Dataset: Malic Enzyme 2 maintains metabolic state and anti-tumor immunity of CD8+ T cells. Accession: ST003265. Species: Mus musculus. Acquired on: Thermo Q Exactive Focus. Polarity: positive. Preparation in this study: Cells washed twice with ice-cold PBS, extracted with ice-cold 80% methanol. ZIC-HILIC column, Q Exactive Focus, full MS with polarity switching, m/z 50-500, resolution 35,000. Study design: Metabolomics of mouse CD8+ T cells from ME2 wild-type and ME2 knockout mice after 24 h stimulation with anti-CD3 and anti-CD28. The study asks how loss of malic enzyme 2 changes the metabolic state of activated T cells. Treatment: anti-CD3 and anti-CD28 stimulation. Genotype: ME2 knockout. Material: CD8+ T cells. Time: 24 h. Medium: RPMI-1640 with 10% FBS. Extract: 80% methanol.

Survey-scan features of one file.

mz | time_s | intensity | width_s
292.854 | 861 | 5.8e5 | 20
372.752 | 861 | 4.8e5 | 14
156.042 | 861 | 3.9e5 | 13
278.830 | 861 | 3.9e5 | 14
395.107 | 861 | 3.3e5 | 5
422.036 | 861 | 2.4e5 | 5
454.698 | 861 | 2.3e5 | 14
638.701 | 861 | 2.3e5 | 13
258.878 | 861 | 2.0e5 | 8
317.924 | 861 | 2.0e5 | 10
406.013 | 861 | 1.9e5 | 5
456.811 | 861 | 1.9e5 | 6
280.162 | 861 | 1.5e5 | 13
414.735 | 861 | 1.4e5 | 18
294.852 | 861 | 1.2e5 | 17
405.009 | 863 | 2.1e6 | 8
394.032 | 863 | 1.6e6 | 5
431.987 | 863 | 9.0e5 | 6
354.780 | 863 | 6.0e5 | 9
452.700 | 863 | 5.2e5 | 17
469.943 | 863 | 4.9e5 | 5
86.909 | 863 | 3.8e5 | 13
300.812 | 863 | 3.8e5 | 20
576.700 | 863 | 3.1e5 | 16
507.899 | 863 | 2.8e5 | 5
260.837 | 863 | 2.5e5 | 10
508.666 | 863 | 2.5e5 | 8
514.700 | 863 | 2.2e5 | 16
166.914 | 863 | 1.5e5 | 10
238.038 | 863 | 1.5e5 | 6
416.013 | 863 | 1.4e5 | 5
94.927 | 863 | 1.3e5 | 5
740.028 | 864 | 2.1e6 | 4
298.813 | 864 | 1.2e6 | 20
84.911 | 864 | 9.4e5 | 13
580.025 | 864 | 6.8e5 | 5
204.870 | 864 | 6.5e5 | 11
73.791 | 864 | 6.3e5 | 5
216.868 | 864 | 5.5e5 | 23
250.843 | 864 | 5.2e5 | 20
777.984 | 864 | 2.8e5 | 5
376.932 | 864 | 2.6e5 | 9
524.058 | 864 | 2.1e5 | 5
387.010 | 864 | 2.0e5 | 5
356.778 | 864 | 1.8e5 | 18
398.769 | 864 | 1.5e5 | 8
340.019 | 864 | 1.5e5 | 5
141.139 | 864 | 1.5e5 | 10
492.692 | 864 | 1.4e5 | 5
470.701 | 864 | 1.3e5 | 5
660.683 | 864 | 1.2e5 | 5
415.992 | 865 | 1.1e6 | 6
666.122 | 865 | 6.6e5 | 6
453.948 | 865 | 5.2e5 | 5
686.099 | 865 | 5.1e5 | 8
194.877 | 865 | 4.5e5 | 24
542.068 | 865 | 3.8e5 | 5
724.055 | 865 | 3.6e5 | 5
332.789 | 865 | 2.6e5 | 21
436.725 | 865 | 2.5e5 | 20
334.922 | 865 | 2.4e5 | 11
112.978 | 865 | 2.1e5 | 9
159.168 | 865 | 2.0e5 | 9
98.096 | 865 | 1.7e5 | 6
349.054 | 865 | 1.6e5 | 6
129.102 | 865 | 1.6e5 | 6
159.016 | 865 | 1.5e5 | 8
90.091 | 865 | 1.4e5 | 6
560.727 | 865 | 1.4e5 | 5
460.770 | 865 | 1.4e5 | 6
612.128 | 865 | 1.4e5 | 5
100.076 | 865 | 1.4e5 | 5
144.032 | 865 | 1.3e5 | 6
166.052 | 865 | 1.2e5 | 5
574.638 | 865 | 1.2e5 | 5
631.149 | 866 | 4.5e5 | 5
400.018 | 866 | 4.2e5 | 5
746.099 | 866 | 3.3e5 | 5
113.107 | 866 | 2.8e5 | 11
123.055 | 866 | 2.5e5 | 8
218.033 | 866 | 2.0e5 | 8
188.896 | 866 | 1.9e5 | 5
249.072 | 866 | 1.9e5 | 6
125.107 | 866 | 1.6e5 | 5
86.096 | 866 | 1.6e5 | 13
88.039 | 866 | 1.5e5 | 9
112.931 | 866 | 1.5e5 | 8
279.039 | 866 | 1.5e5 | 5
176.023 | 866 | 1.4e5 | 8
163.133 | 866 | 1.2e5 | 6
391.284 | 866 | 1.1e5 | 10
78.956 | 867 | 1.5e6 | 13
377.053 | 867 | 1.0e6 | 5
118.086 | 867 | 7.9e5 | 9
104.992 | 867 | 7.8e5 | 5
489.114 | 867 | 7.7e5 | 5
335.074 | 867 | 6.8e5 | 5
174.160 | 867 | 6.5e5 | 16
120.102 | 867 | 5.1e5 | 15
278.956 | 867 | 5.0e5 | 9
